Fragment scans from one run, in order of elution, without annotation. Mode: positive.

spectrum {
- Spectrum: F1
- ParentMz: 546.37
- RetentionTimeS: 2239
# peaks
(162.0316,2%)
(200.0050,2%)
(218.0461,4%)
(236.1052,90%)
(237.2079,13%)
(290.2313,3%)
(330.2018,2%)
(370.4052,6%)
(371.4406,3%)
(425.2152,3%)
(426.6896,13%)
(436.4273,3%)
(468.2276,2%)
(485.8089,2%)
(488.7066,2%)
(508.7684,2%)
(527.1154,2%)
(528.4152,100%)
(529.4366,41%)
}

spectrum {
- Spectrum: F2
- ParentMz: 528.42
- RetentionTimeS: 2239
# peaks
(156.9292,5%)
(162.0833,17%)
(200.1599,100%)
(213.9733,13%)
(214.9599,5%)
(256.3240,6%)
(275.2775,4%)
(317.3929,5%)
(343.2615,8%)
(351.7424,5%)
(353.1765,11%)
(366.2177,5%)
(402.2003,8%)
(425.3682,65%)
(426.4087,63%)
(459.6753,8%)
(466.3270,29%)
(469.1935,15%)
(485.0637,25%)
(491.7376,20%)
(499.3815,5%)
(511.2743,12%)
}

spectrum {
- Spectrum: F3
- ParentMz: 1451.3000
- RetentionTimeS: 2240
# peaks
(694.4220,14%)
(850.5563,8%)
(1314.9116,8%)
(1338.9100,12%)
(1346.6929,9%)
(1350.3041,11%)
(1353.5123,19%)
(1395.5900,10%)
(1396.5051,86%)
(1399.0031,31%)
(1399.8641,13%)
(1408.4353,46%)
(1414.1099,27%)
(1414.7872,30%)
(1416.1141,21%)
(1419.6608,56%)
(1420.7151,86%)
(1422.9176,58%)
(1427.0524,100%)
(1432.2863,14%)
(1433.4569,11%)
(1435.6093,8%)
}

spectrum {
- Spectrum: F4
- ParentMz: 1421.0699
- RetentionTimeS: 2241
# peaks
(980.2427,12%)
(1138.9288,23%)
(1170.7991,14%)
(1190.0447,17%)
(1305.8459,19%)
(1306.8801,18%)
(1307.8232,25%)
(1328.9874,32%)
(1336.6692,24%)
(1354.2997,70%)
(1360.3121,69%)
(1366.1898,74%)
(1368.9177,15%)
(1384.6006,22%)
(1385.9683,18%)
(1389.6454,100%)
(1391.2740,85%)
(1394.9728,69%)
(1400.7705,17%)
(1401.9298,38%)
(1402.9954,15%)
(1411.9758,11%)
}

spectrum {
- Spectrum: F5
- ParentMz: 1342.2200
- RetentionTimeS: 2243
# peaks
(703.2742,13%)
(971.9069,12%)
(1178.2590,13%)
(1196.9011,24%)
(1253.0143,20%)
(1260.5092,13%)
(1265.5632,12%)
(1271.2771,20%)
(1275.3063,51%)
(1278.3962,16%)
(1279.5544,25%)
(1294.8081,14%)
(1298.1403,58%)
(1305.7389,14%)
(1314.1835,57%)
(1315.8933,83%)
(1317.7356,90%)
(1318.7991,61%)
(1319.7502,100%)
(1321.0483,38%)
(1322.4795,35%)
(1323.6992,26%)
}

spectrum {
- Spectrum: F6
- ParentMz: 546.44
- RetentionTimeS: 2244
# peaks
(168.9267,3%)
(236.1049,77%)
(237.2054,8%)
(290.2097,6%)
(330.1797,3%)
(358.3580,3%)
(370.3384,7%)
(385.3381,2%)
(398.2568,4%)
(410.1582,4%)
(411.0767,4%)
(425.2267,4%)
(426.8940,12%)
(436.1672,4%)
(438.3334,3%)
(450.2060,4%)
(476.0723,4%)
(483.8835,2%)
(500.1989,3%)
(510.8912,3%)
(528.3885,100%)
(529.3726,28%)
}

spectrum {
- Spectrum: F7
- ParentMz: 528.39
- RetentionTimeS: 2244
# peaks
(152.8958,5%)
(174.1066,7%)
(200.0853,36%)
(241.1719,6%)
(253.1289,9%)
(257.0547,8%)
(258.9815,5%)
(265.2502,8%)
(284.3053,10%)
(302.3159,6%)
(387.3139,6%)
(388.4796,16%)
(425.3342,100%)
(426.3183,38%)
(439.1794,10%)
(447.8006,4%)
(469.3381,52%)
(471.2413,10%)
(487.4170,9%)
(496.8823,10%)
(509.4848,7%)
(518.8716,8%)
}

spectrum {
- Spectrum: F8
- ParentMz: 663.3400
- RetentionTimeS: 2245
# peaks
(495.2964,5%)
(551.3001,40%)
(552.3450,4%)
(607.3687,100%)
(608.4067,12%)
}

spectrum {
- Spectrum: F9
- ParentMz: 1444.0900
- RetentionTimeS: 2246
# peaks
(1222.7344,19%)
(1233.7972,14%)
(1270.2244,13%)
(1291.6251,16%)
(1343.6716,18%)
(1375.0842,25%)
(1383.9788,39%)
(1386.0063,15%)
(1389.1941,16%)
(1397.7540,17%)
(1398.6503,11%)
(1404.0455,43%)
(1407.3530,16%)
(1408.7731,11%)
(1410.1116,48%)
(1412.7330,87%)
(1414.0460,98%)
(1415.3492,22%)
(1417.0399,100%)
(1418.3835,91%)
(1422.4253,44%)
(1425.5214,12%)
}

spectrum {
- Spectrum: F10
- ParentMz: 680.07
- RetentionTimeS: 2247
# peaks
(542.7646,4%)
(544.8737,2%)
(567.2667,3%)
(581.8273,2%)
(623.1041,5%)
(643.0588,4%)
(644.0392,4%)
(648.0931,2%)
(651.0048,2%)
(660.4415,7%)
(661.4003,22%)
(662.8188,24%)
(663.4229,100%)
(670.0320,2%)
(670.8236,2%)
}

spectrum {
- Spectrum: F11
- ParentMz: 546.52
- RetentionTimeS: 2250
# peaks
(200.1054,4%)
(218.0265,2%)
(234.1185,2%)
(236.1024,91%)
(237.1527,9%)
(290.1370,6%)
(318.3566,2%)
(358.3147,3%)
(370.4055,8%)
(410.4493,8%)
(425.3768,4%)
(438.4200,3%)
(450.3329,2%)
(489.4970,2%)
(501.3580,2%)
(528.4098,100%)
(529.4550,30%)
}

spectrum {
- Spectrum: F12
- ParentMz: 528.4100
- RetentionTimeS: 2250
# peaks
(152.8371,4%)
(162.0626,5%)
(164.9482,4%)
(182.1567,3%)
(200.1734,41%)
(208.1389,4%)
(210.8333,5%)
(229.1996,3%)
(237.2720,10%)
(283.3306,11%)
(331.9837,3%)
(374.1759,5%)
(425.3692,100%)
(426.3495,16%)
(469.2232,13%)
(485.5559,9%)
(486.2532,9%)
(494.3664,14%)
(509.3424,25%)
(510.1342,15%)
(510.9737,9%)
(511.7256,3%)
}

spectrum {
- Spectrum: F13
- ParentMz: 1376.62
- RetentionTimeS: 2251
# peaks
(1094.6115,16%)
(1097.7810,24%)
(1271.1047,22%)
(1278.4534,16%)
(1289.2588,18%)
(1309.4370,30%)
(1315.1567,33%)
(1316.4509,46%)
(1326.5222,10%)
(1333.0260,47%)
(1334.6675,80%)
(1339.5212,14%)
(1340.6412,27%)
(1342.0364,65%)
(1344.4012,31%)
(1345.3782,48%)
(1346.7430,92%)
(1349.1321,80%)
(1349.8582,93%)
(1353.0959,100%)
(1353.7448,36%)
(1355.9711,10%)
}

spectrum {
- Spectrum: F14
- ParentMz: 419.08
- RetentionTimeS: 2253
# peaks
(126.9554,40%)
(148.9084,100%)
(167.0298,7%)
(222.8542,4%)
(274.3255,27%)
(275.0190,84%)
(281.9525,3%)
(282.8329,15%)
(293.0723,48%)
(320.0359,15%)
(349.7013,3%)
(350.7423,3%)
(351.8310,5%)
(358.0900,5%)
(359.2437,9%)
(360.4433,3%)
(372.0773,2%)
(373.0092,3%)
(382.2120,3%)
(383.2097,3%)
(401.1989,9%)
(402.2917,3%)
}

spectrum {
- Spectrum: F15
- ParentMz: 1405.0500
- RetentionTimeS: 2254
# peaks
(1236.2603,8%)
(1319.2805,33%)
(1325.4703,13%)
(1331.1456,11%)
(1343.5549,9%)
(1348.6342,30%)
(1350.4496,34%)
(1352.4285,37%)
(1354.9912,76%)
(1360.5900,11%)
(1368.0544,31%)
(1368.6929,13%)
(1372.7214,31%)
(1373.6660,100%)
(1374.6069,45%)
(1376.4473,37%)
(1378.6276,46%)
(1380.2871,34%)
(1381.2689,68%)
(1382.4326,72%)
(1384.9471,10%)
(1388.1166,13%)
}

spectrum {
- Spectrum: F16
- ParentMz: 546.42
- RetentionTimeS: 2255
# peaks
(183.1411,2%)
(185.1699,2%)
(200.1118,2%)
(218.2132,3%)
(236.1379,98%)
(237.2534,9%)
(290.1701,9%)
(330.3194,2%)
(370.2955,6%)
(410.3712,6%)
(411.0278,2%)
(426.7938,6%)
(450.2935,3%)
(486.1855,2%)
(488.7672,2%)
(490.3751,3%)
(510.0010,2%)
(526.9326,2%)
(528.4318,100%)
(529.5124,33%)
}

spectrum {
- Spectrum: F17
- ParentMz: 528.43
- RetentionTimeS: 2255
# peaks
(156.9911,2%)
(162.1275,5%)
(165.1099,2%)
(171.0100,13%)
(173.0429,4%)
(181.0743,5%)
(182.0165,7%)
(198.2518,7%)
(200.1239,51%)
(236.9598,5%)
(238.1412,4%)
(257.1723,8%)
(403.3861,10%)
(425.2647,100%)
(426.5029,16%)
(458.4792,9%)
(484.2305,21%)
(486.2049,3%)
(493.3065,9%)
(495.9679,4%)
(501.8939,8%)
}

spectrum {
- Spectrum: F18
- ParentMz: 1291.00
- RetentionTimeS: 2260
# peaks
(523.5639,7%)
(811.6687,10%)
(852.1302,8%)
(885.7983,7%)
(931.5350,10%)
(1001.0535,10%)
(1007.7036,7%)
(1134.8734,7%)
(1140.8594,21%)
(1143.7913,16%)
(1180.0371,30%)
(1187.4259,9%)
(1202.4126,15%)
(1253.3354,20%)
(1254.6934,7%)
(1256.9902,26%)
(1258.1533,35%)
(1265.1965,100%)
(1266.7164,65%)
(1268.0126,29%)
(1271.3840,14%)
(1272.4059,11%)
}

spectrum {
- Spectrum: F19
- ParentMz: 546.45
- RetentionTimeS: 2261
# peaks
(171.2023,2%)
(185.0812,2%)
(200.0976,3%)
(218.1742,2%)
(234.1700,2%)
(236.1364,99%)
(237.2566,11%)
(290.2889,6%)
(330.1632,3%)
(356.3249,3%)
(358.3055,2%)
(370.2891,9%)
(398.3616,2%)
(410.3022,4%)
(425.4613,4%)
(426.7213,9%)
(438.3289,2%)
(490.3527,3%)
(511.0222,2%)
(527.5036,5%)
(528.4523,100%)
(529.5338,31%)
}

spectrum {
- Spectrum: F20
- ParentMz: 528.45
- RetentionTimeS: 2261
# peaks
(161.0899,3%)
(162.0484,4%)
(170.9969,2%)
(183.0267,2%)
(201.0812,6%)
(212.9239,6%)
(216.2457,6%)
(253.0656,3%)
(257.2163,4%)
(279.2053,3%)
(425.3004,100%)
(426.2808,19%)
(428.2169,3%)
(443.3477,6%)
(466.7764,8%)
(469.4255,9%)
(507.0027,9%)
(509.2256,5%)
(515.1133,3%)
}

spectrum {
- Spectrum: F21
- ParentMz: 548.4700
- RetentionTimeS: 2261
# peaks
(236.1230,42%)
(237.1765,23%)
(238.1647,4%)
(290.2964,3%)
(305.1829,15%)
(306.3018,5%)
(323.0679,4%)
(371.3149,3%)
(411.1753,2%)
(411.8930,2%)
(419.0787,4%)
(429.0535,2%)
(434.9645,8%)
(435.9896,3%)
(475.1691,100%)
(489.6898,3%)
(503.2138,7%)
(513.2209,5%)
(529.4348,78%)
(530.4603,23%)
(531.1804,30%)
(532.2546,3%)
}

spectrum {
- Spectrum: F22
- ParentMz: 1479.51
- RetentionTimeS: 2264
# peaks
(877.9518,40%)
(937.8605,27%)
(963.5607,28%)
(1197.0198,27%)
(1233.0966,23%)
(1293.0768,24%)
(1306.7729,55%)
(1388.3916,20%)
(1397.9348,91%)
(1407.1542,20%)
(1416.7936,26%)
(1424.2738,85%)
(1437.1407,80%)
(1442.0001,97%)
(1444.8638,100%)
(1448.5885,70%)
(1449.5299,91%)
(1452.9602,44%)
(1455.4663,32%)
(1460.0670,26%)
(1461.2772,51%)
(1461.9266,43%)
}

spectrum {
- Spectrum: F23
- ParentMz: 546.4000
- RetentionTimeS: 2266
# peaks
(159.1334,2%)
(169.0723,2%)
(172.8945,3%)
(218.1745,2%)
(234.0194,3%)
(236.1827,100%)
(237.2375,10%)
(290.2630,8%)
(370.3240,6%)
(410.3021,4%)
(410.9534,4%)
(425.3798,3%)
(426.6988,10%)
(438.4733,3%)
(528.4161,100%)
(529.3967,37%)
}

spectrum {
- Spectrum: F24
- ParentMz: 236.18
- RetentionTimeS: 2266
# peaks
(72.9153,8%)
(75.0517,3%)
(86.9758,13%)
(100.0539,33%)
(101.1069,6%)
(105.0853,4%)
(128.8459,17%)
(141.0501,8%)
(144.1117,100%)
(145.0741,4%)
(158.8650,8%)
}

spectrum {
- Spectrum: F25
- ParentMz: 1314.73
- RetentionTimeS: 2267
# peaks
(531.2455,6%)
(725.8958,8%)
(841.6047,10%)
(850.0109,20%)
(946.2010,7%)
(952.3928,8%)
(982.1704,6%)
(1023.4327,11%)
(1052.7262,9%)
(1133.1256,11%)
(1151.6672,6%)
(1159.2312,33%)
(1198.6805,12%)
(1206.7666,8%)
(1277.3905,11%)
(1286.1500,12%)
(1286.7993,13%)
(1291.1062,100%)
(1291.8062,8%)
(1296.2548,15%)
(1297.5972,19%)
(1298.9703,14%)
}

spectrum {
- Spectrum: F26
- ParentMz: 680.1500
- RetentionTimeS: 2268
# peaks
(623.3797,2%)
(660.7684,2%)
(661.4086,11%)
(662.6746,12%)
(663.4027,100%)
}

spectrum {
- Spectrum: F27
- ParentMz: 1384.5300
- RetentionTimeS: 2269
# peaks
(686.2636,12%)
(1248.4585,11%)
(1312.7405,16%)
(1318.8064,33%)
(1325.7620,31%)
(1331.9822,89%)
(1334.6155,13%)
(1337.3837,11%)
(1339.4587,30%)
(1340.3265,13%)
(1345.3909,31%)
(1347.6919,27%)
(1348.8296,39%)
(1350.2432,25%)
(1351.4912,34%)
(1354.9315,100%)
(1356.6509,39%)
(1359.4728,27%)
(1360.0764,62%)
(1363.0769,23%)
(1365.0520,11%)
(1365.7692,18%)
}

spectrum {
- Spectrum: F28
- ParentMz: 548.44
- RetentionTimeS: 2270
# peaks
(236.1215,52%)
(237.1721,28%)
(238.2534,3%)
(290.3589,4%)
(305.1616,23%)
(306.2078,3%)
(323.0046,5%)
(370.2784,3%)
(371.1185,5%)
(411.6554,5%)
(419.1959,6%)
(426.5161,5%)
(428.8181,4%)
(434.9868,8%)
(475.1285,100%)
(480.8367,4%)
(490.1555,4%)
(491.0121,4%)
(503.3292,8%)
(529.4135,84%)
(530.4886,30%)
(531.1965,29%)
}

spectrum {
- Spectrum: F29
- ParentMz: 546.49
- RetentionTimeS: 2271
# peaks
(200.0504,2%)
(218.1333,3%)
(227.0733,2%)
(236.1068,98%)
(237.2484,8%)
(290.2470,7%)
(291.2235,2%)
(330.2458,3%)
(370.3605,7%)
(398.4028,3%)
(410.3467,6%)
(425.4293,4%)
(426.7747,10%)
(438.4252,2%)
(527.2697,2%)
(528.4193,100%)
(529.4965,38%)
}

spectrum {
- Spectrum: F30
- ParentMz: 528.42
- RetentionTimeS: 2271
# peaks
(151.9733,3%)
(160.9556,5%)
(170.8388,2%)
(173.1184,12%)
(195.2000,13%)
(200.1323,54%)
(201.2215,3%)
(209.0468,5%)
(212.8076,5%)
(218.1925,8%)
(255.2872,7%)
(259.1739,3%)
(291.3596,15%)
(360.4311,3%)
(374.1106,4%)
(415.3736,5%)
(425.2813,100%)
(426.2711,25%)
(459.4853,11%)
(469.5421,4%)
(470.4056,11%)
(511.3878,7%)
}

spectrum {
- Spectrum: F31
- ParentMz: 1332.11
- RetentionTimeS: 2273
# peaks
(770.4948,16%)
(1169.4244,18%)
(1184.6971,25%)
(1203.2317,24%)
(1213.1758,20%)
(1234.0521,28%)
(1251.6613,58%)
(1253.7808,18%)
(1270.8372,33%)
(1276.9225,24%)
(1281.5812,100%)
(1286.5863,19%)
(1296.0150,18%)
(1299.1624,20%)
(1300.0806,55%)
(1301.9080,50%)
(1303.5532,36%)
(1304.7437,23%)
(1306.2324,83%)
(1307.1333,37%)
(1309.1364,94%)
(1330.5264,16%)
}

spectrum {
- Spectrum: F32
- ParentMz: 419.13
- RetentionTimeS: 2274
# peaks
(127.0444,33%)
(149.0141,91%)
(166.9768,5%)
(222.9560,3%)
(274.0966,11%)
(274.9417,100%)
(281.8878,3%)
(282.8801,16%)
(293.0845,45%)
(319.3892,4%)
(320.0713,5%)
(338.2266,3%)
(350.8390,5%)
(358.2137,3%)
(358.9621,5%)
(360.1458,3%)
(360.9954,4%)
(372.0774,3%)
(373.0901,3%)
(374.7470,5%)
(400.1501,6%)
(401.1681,9%)
}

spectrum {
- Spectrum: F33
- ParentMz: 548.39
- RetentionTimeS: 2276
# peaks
(236.1025,44%)
(237.1478,23%)
(238.1921,3%)
(291.3193,3%)
(305.1475,27%)
(306.2149,4%)
(323.0131,7%)
(324.0040,2%)
(370.3766,3%)
(371.2485,3%)
(410.9650,6%)
(411.9137,2%)
(412.9233,6%)
(419.1828,5%)
(428.9384,4%)
(434.9816,10%)
(475.0849,100%)
(490.4561,2%)
(503.3342,5%)
(529.4005,72%)
(530.4058,23%)
(531.1841,29%)
}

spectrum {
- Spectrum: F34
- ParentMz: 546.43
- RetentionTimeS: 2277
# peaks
(200.1440,3%)
(236.1523,96%)
(237.1809,9%)
(290.1760,5%)
(318.2350,2%)
(330.2549,3%)
(358.2651,3%)
(370.2960,6%)
(410.4551,9%)
(425.4100,3%)
(426.3627,3%)
(426.9791,6%)
(450.3164,4%)
(468.3513,3%)
(514.1199,3%)
(527.2728,2%)
(528.4210,100%)
(529.3504,32%)
}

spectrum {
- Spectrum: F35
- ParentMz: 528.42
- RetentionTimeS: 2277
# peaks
(156.8811,8%)
(169.1209,19%)
(185.0907,5%)
(191.1389,11%)
(194.9834,6%)
(200.1202,100%)
(205.1993,15%)
(207.0901,7%)
(210.2412,6%)
(215.2482,10%)
(289.2545,7%)
(293.2991,9%)
(321.1111,7%)
(335.2604,21%)
(345.3325,16%)
(402.6533,10%)
(403.4868,5%)
(426.4498,29%)
(473.5174,8%)
(509.3304,15%)
(510.2114,10%)
(510.8276,9%)
}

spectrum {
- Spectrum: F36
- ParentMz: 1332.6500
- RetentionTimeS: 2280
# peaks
(751.7763,8%)
(1075.2284,29%)
(1155.9354,16%)
(1237.3887,7%)
(1242.9088,6%)
(1248.9771,8%)
(1250.1132,10%)
(1253.4329,11%)
(1266.3273,11%)
(1270.3022,48%)
(1286.2244,6%)
(1294.1995,7%)
(1296.8528,32%)
(1297.4896,6%)
(1304.9480,20%)
(1307.5549,74%)
(1309.0231,44%)
(1310.1591,92%)
(1311.0574,100%)
(1314.6228,24%)
(1315.7556,10%)
(1322.2621,9%)
}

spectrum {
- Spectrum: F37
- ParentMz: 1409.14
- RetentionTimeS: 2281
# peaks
(711.9462,10%)
(950.6121,6%)
(1135.7976,6%)
(1235.0433,13%)
(1335.4263,7%)
(1339.5453,14%)
(1345.1460,11%)
(1349.0608,16%)
(1351.1501,7%)
(1352.9288,14%)
(1358.1726,11%)
(1360.5588,14%)
(1367.0330,41%)
(1371.3047,100%)
(1374.3458,12%)
(1377.4180,61%)
(1378.7603,37%)
(1382.1743,75%)
(1383.0359,87%)
(1385.2955,68%)
(1391.4991,10%)
(1397.6361,6%)
}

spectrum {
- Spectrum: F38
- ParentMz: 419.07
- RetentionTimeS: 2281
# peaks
(126.9939,39%)
(148.9131,97%)
(164.8690,3%)
(166.9753,3%)
(222.9932,3%)
(224.9819,3%)
(274.7978,100%)
(281.9909,3%)
(282.8563,14%)
(293.0667,41%)
(319.9756,6%)
(350.0685,3%)
(351.8627,3%)
(358.1028,3%)
(358.9864,6%)
(360.1356,3%)
(360.9291,4%)
(376.2311,3%)
(381.8697,4%)
(383.2236,6%)
(400.2455,6%)
(401.2628,13%)
}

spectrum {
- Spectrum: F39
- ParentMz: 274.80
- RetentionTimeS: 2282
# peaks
(84.9235,100%)
(127.0084,38%)
(149.0943,83%)
(186.0602,21%)
(205.9126,7%)
(207.0328,3%)
(258.1370,8%)
}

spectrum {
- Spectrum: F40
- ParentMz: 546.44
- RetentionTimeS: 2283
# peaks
(171.1033,2%)
(183.0929,2%)
(218.1297,2%)
(236.1299,100%)
(237.2309,7%)
(290.2302,5%)
(330.2892,2%)
(358.2702,2%)
(370.3623,6%)
(398.2299,5%)
(410.2311,5%)
(425.3154,3%)
(426.7745,9%)
(438.3086,3%)
(448.8478,2%)
(488.8323,3%)
(490.4755,3%)
(510.9889,3%)
(526.9489,2%)
(528.4130,98%)
(529.3924,36%)
}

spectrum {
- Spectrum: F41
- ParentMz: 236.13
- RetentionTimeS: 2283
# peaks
(73.0130,5%)
(84.8780,6%)
(88.8797,4%)
(100.0795,71%)
(103.0017,30%)
(128.9413,13%)
(134.9713,9%)
(140.9084,5%)
(144.0766,100%)
(145.1780,8%)
(157.0343,12%)
(159.1290,12%)
(176.9863,8%)
(218.1292,4%)
}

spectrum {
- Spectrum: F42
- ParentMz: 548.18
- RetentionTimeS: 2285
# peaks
(236.1667,53%)
(237.1654,33%)
(238.2068,7%)
(305.1983,42%)
(323.0486,12%)
(371.2467,5%)
(410.9147,15%)
(412.1393,5%)
(412.8307,6%)
(426.7768,35%)
(428.8156,8%)
(432.9196,5%)
(435.0502,14%)
(450.9919,6%)
(475.1154,71%)
(480.8474,4%)
(501.4081,5%)
(503.3060,6%)
(510.7948,4%)
(529.3960,100%)
(530.4351,28%)
(531.1802,32%)
}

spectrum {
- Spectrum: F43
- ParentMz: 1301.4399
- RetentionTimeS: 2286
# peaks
(930.6742,18%)
(1106.2581,17%)
(1179.5129,12%)
(1206.2478,12%)
(1220.7411,12%)
(1227.7358,14%)
(1240.9137,18%)
(1244.7833,32%)
(1249.8146,12%)
(1256.3690,19%)
(1264.6416,18%)
(1266.0024,17%)
(1267.0348,82%)
(1269.2501,100%)
(1270.2291,16%)
(1273.2178,52%)
(1274.4355,74%)
(1278.3210,29%)
(1279.9551,46%)
(1281.8560,27%)
(1283.0808,27%)
(1283.6827,41%)
}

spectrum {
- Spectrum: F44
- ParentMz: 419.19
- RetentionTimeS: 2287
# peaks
(126.9152,39%)
(149.0271,100%)
(166.9173,9%)
(189.1622,3%)
(224.9506,4%)
(274.3287,23%)
(274.9717,96%)
(281.9656,5%)
(282.9475,11%)
(293.1681,47%)
(319.3160,6%)
(320.0600,4%)
(350.9003,5%)
(351.9346,4%)
(358.8998,5%)
(360.9054,3%)
(372.9029,5%)
(374.7033,6%)
(399.1471,3%)
(400.3049,4%)
(401.1694,9%)
(402.0977,5%)
}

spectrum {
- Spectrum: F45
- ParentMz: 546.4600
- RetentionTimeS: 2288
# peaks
(171.1582,3%)
(200.1755,3%)
(201.0205,2%)
(236.1044,91%)
(237.2357,10%)
(290.2744,4%)
(293.1688,3%)
(330.2435,3%)
(370.2618,9%)
(396.3749,2%)
(398.1736,3%)
(425.3456,3%)
(426.8550,18%)
(436.3245,3%)
(438.3276,3%)
(468.3735,3%)
(476.3948,6%)
(500.1715,3%)
(510.1094,4%)
(527.4040,4%)
(528.4080,100%)
(529.4938,39%)
}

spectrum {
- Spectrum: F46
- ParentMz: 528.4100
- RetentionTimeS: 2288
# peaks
(156.9093,13%)
(165.0025,34%)
(170.9053,14%)
(182.0975,18%)
(185.2109,21%)
(200.1295,100%)
(225.2328,18%)
(237.2995,12%)
(276.3449,12%)
(277.3451,29%)
(279.2998,11%)
(291.2692,21%)
(359.2535,9%)
(399.9872,9%)
(403.3131,29%)
(425.2231,88%)
(426.3538,41%)
(450.6680,25%)
(451.5083,7%)
(468.3082,15%)
(469.3207,60%)
(508.8908,16%)
}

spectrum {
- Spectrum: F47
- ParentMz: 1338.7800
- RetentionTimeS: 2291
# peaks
(611.3756,8%)
(1207.6927,11%)
(1213.9161,10%)
(1251.2677,16%)
(1274.9661,21%)
(1276.4912,40%)
(1278.2650,8%)
(1287.4692,28%)
(1290.6027,43%)
(1291.9304,13%)
(1294.1420,26%)
(1295.7422,47%)
(1296.5630,8%)
(1304.7603,6%)
(1307.2893,33%)
(1310.6267,23%)
(1313.0273,90%)
(1314.0072,100%)
(1314.9004,48%)
(1316.2495,47%)
(1319.7014,18%)
(1320.6578,24%)
}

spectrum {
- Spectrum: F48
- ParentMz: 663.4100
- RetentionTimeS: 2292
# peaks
(495.3398,4%)
(551.3113,44%)
(552.3828,7%)
(607.3237,100%)
(608.3331,15%)
}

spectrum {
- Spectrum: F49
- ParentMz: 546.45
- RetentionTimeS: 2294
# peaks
(234.0753,4%)
(236.1310,90%)
(237.1538,9%)
(290.2124,5%)
(293.1359,3%)
(358.2778,4%)
(370.1965,3%)
(384.3787,4%)
(425.2827,4%)
(426.8510,20%)
(427.8223,3%)
(450.3959,3%)
(478.7935,3%)
(483.9600,3%)
(488.9645,4%)
(491.3453,3%)
(499.9644,4%)
(509.9120,3%)
(514.5562,3%)
(527.3980,5%)
(528.4189,100%)
(529.3797,36%)
}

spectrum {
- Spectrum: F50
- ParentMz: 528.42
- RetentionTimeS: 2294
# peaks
(152.8672,6%)
(169.0929,17%)
(173.0528,13%)
(186.0196,10%)
(187.1658,6%)
(189.1602,10%)
(200.0457,46%)
(257.0754,11%)
(403.1405,28%)
(425.3126,100%)
(426.1890,33%)
(433.7506,11%)
(438.7106,6%)
(440.7683,7%)
(447.2780,6%)
(469.4409,14%)
(473.3210,16%)
(485.3180,7%)
(501.2441,6%)
(509.3278,14%)
(510.3228,14%)
(511.0203,6%)
}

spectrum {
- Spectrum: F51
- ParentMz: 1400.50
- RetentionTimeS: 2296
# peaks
(899.1281,6%)
(1014.1049,4%)
(1143.0269,4%)
(1260.4486,4%)
(1291.0808,4%)
(1305.3519,8%)
(1334.4023,12%)
(1336.5803,6%)
(1338.0807,17%)
(1350.7341,4%)
(1356.0250,4%)
(1356.6711,5%)
(1359.6421,49%)
(1363.8033,12%)
(1364.9613,33%)
(1370.7092,22%)
(1373.4099,43%)
(1374.2000,71%)
(1375.0520,100%)
(1376.7249,62%)
(1380.5807,6%)
(1381.2261,10%)
}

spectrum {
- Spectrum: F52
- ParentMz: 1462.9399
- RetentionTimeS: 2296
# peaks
(1170.9840,4%)
(1235.8795,10%)
(1239.7114,5%)
(1268.4781,4%)
(1334.7737,4%)
(1344.0042,7%)
(1353.2594,22%)
(1362.1765,12%)
(1371.1362,40%)
(1394.5739,22%)
(1413.7667,4%)
(1426.4265,5%)
(1427.8322,4%)
(1431.1761,31%)
(1431.9567,47%)
(1433.0533,10%)
(1436.6356,100%)
(1437.3617,49%)
(1438.8743,26%)
(1439.4795,60%)
(1443.4178,8%)
(1444.3402,8%)
}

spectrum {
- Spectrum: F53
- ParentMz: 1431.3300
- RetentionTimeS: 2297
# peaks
(1214.9080,18%)
(1259.5945,25%)
(1313.2615,19%)
(1326.7693,38%)
(1337.1464,21%)
(1341.2339,44%)
(1365.6603,18%)
(1366.5723,17%)
(1367.5758,25%)
(1369.2017,25%)
(1381.6921,23%)
(1386.3141,69%)
(1390.4792,29%)
(1398.3173,50%)
(1400.0840,71%)
(1400.9519,98%)
(1403.5786,71%)
(1404.7577,100%)
(1406.0979,88%)
(1406.9318,71%)
(1407.6881,84%)
(1410.8656,34%)
}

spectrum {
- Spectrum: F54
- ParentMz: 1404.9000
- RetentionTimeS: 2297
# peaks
(1101.0060,11%)
(1160.9438,12%)
(1294.9575,11%)
(1318.5690,13%)
(1320.7764,12%)
(1330.7334,14%)
(1346.1815,26%)
(1347.0931,64%)
(1360.7650,10%)
(1364.6191,90%)
(1367.1332,15%)
(1369.2504,100%)
(1371.2307,12%)
(1373.5726,36%)
(1374.4392,12%)
(1375.5999,10%)
(1376.2911,11%)
(1377.2068,48%)
(1378.6605,40%)
(1379.4463,34%)
(1381.3523,78%)
(1384.6853,10%)
}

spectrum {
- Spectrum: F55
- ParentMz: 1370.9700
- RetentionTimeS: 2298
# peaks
(867.8037,10%)
(1165.2375,41%)
(1280.9480,12%)
(1290.9778,8%)
(1295.2524,9%)
(1301.9501,8%)
(1309.3529,70%)
(1312.6953,10%)
(1314.8710,41%)
(1321.9670,10%)
(1323.4337,37%)
(1330.5023,50%)
(1331.1487,43%)
(1337.7917,39%)
(1342.3937,72%)
(1343.6750,37%)
(1345.1157,100%)
(1346.5894,81%)
(1347.6820,69%)
(1351.0657,17%)
(1352.0452,22%)
(1360.6683,11%)
}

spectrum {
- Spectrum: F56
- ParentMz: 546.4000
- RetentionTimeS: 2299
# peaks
(236.0635,98%)
(237.1961,10%)
(275.0840,3%)
(290.1213,8%)
(330.2676,3%)
(370.3242,8%)
(409.7245,4%)
(410.7618,12%)
(425.3444,3%)
(426.7812,31%)
(460.8517,4%)
(476.4825,4%)
(486.7092,4%)
(488.8171,6%)
(490.3163,4%)
(500.2209,8%)
(501.2863,4%)
(509.7426,3%)
(511.0746,5%)
(527.4843,9%)
(528.3432,100%)
(529.3477,40%)
}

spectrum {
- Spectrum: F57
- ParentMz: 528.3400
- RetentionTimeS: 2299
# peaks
(156.8551,13%)
(169.0909,36%)
(195.0950,21%)
(200.0462,100%)
(239.2112,10%)
(256.7236,16%)
(269.1752,10%)
(284.9259,11%)
(299.2020,26%)
(351.8354,11%)
(360.2791,17%)
(409.2991,13%)
(425.3317,77%)
(426.3977,35%)
(448.8343,11%)
(467.2018,10%)
(469.4276,58%)
(471.0990,15%)
(492.3672,45%)
(495.4404,12%)
(509.6180,13%)
(511.2839,19%)
}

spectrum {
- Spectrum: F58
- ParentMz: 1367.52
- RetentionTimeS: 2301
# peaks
(965.7388,5%)
(1088.1982,4%)
(1113.1759,9%)
(1245.4716,5%)
(1255.0774,6%)
(1271.2737,4%)
(1284.6777,6%)
(1311.6042,19%)
(1321.8992,9%)
(1323.9177,20%)
(1325.0903,54%)
(1329.9547,46%)
(1330.9772,4%)
(1332.0132,35%)
(1335.1359,20%)
(1336.8716,32%)
(1337.7141,30%)
(1340.4272,36%)
(1342.3726,100%)
(1343.7373,47%)
(1348.6940,9%)
(1349.6499,6%)
}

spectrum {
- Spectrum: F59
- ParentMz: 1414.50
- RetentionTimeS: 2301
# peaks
(677.6249,5%)
(1277.2827,9%)
(1326.2363,6%)
(1331.3296,9%)
(1334.5054,25%)
(1336.9093,11%)
(1340.1160,8%)
(1348.1559,17%)
(1350.9561,11%)
(1354.2518,8%)
(1357.3713,14%)
(1364.7300,26%)
(1379.1246,7%)
(1379.7849,8%)
(1384.5114,5%)
(1386.8773,21%)
(1387.6799,39%)
(1388.3510,85%)
(1389.3108,100%)
(1394.3101,5%)
(1395.5936,9%)
(1399.2117,8%)
}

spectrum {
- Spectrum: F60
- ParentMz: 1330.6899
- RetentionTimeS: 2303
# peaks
(459.4619,5%)
(672.9854,5%)
(883.9741,5%)
(928.5341,6%)
(1043.5950,5%)
(1158.6709,7%)
(1180.9574,5%)
(1231.0746,4%)
(1236.8553,7%)
(1260.6670,5%)
(1266.2922,5%)
(1269.6827,7%)
(1279.4238,8%)
(1283.2590,6%)
(1289.1133,10%)
(1299.1671,35%)
(1300.0740,7%)
(1305.0117,100%)
(1310.8989,8%)
(1311.5806,11%)
(1313.2627,8%)
(1321.0928,4%)
}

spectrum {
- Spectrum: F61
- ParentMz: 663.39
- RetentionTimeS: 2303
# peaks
(495.2599,5%)
(551.2691,47%)
(552.3464,8%)
(607.3294,100%)
(608.3459,19%)
}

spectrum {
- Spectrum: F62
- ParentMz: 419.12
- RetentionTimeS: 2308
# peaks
(126.9889,37%)
(148.9265,86%)
(189.0411,4%)
(224.9666,3%)
(274.0283,8%)
(274.9019,100%)
(281.8924,3%)
(282.8003,14%)
(293.0425,44%)
(338.2220,4%)
(350.8322,4%)
(351.9182,7%)
(358.0971,3%)
(358.9739,5%)
(360.8492,4%)
(371.9724,3%)
(373.0839,4%)
(374.7188,4%)
(383.2299,6%)
(400.3247,6%)
(401.1714,7%)
(402.1953,6%)
}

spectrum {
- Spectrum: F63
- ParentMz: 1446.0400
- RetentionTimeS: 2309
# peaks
(687.3737,6%)
(704.7336,6%)
(717.7032,8%)
(951.9965,11%)
(973.4453,8%)
(1221.2488,9%)
(1293.1602,6%)
(1330.0210,28%)
(1378.3324,6%)
(1386.3279,17%)
(1387.2773,10%)
(1389.3104,7%)
(1397.7930,6%)
(1400.2642,79%)
(1408.7618,9%)
(1410.5029,62%)
(1412.1073,100%)
(1413.2891,31%)
(1417.9453,8%)
(1419.2794,87%)
(1420.5134,100%)
(1422.9393,92%)
}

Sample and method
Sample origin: Pelagomonas sp.
Instrument: LTQ XL
Study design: Total lipid extracts of five marine eukaryotic phytoplankton cultures were profiled by intact polar lipid mass spectrometry in positive mode. The design compares lipid profiles across different phytoplankton species, with one Pelagomonas culture grown without iron.
Preparation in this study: Total lipid extracts of phytoplankton cultures analysed by LC-MS on an LTQ XL in positive ion mode.
Method: LTQ XL, positive mode
Strain: CCMP1756
Medium: iron-free medium
Extract: total lipid extract
Project: Eukaryotic marine phytoplankton cultures total lipid extracts positive mode
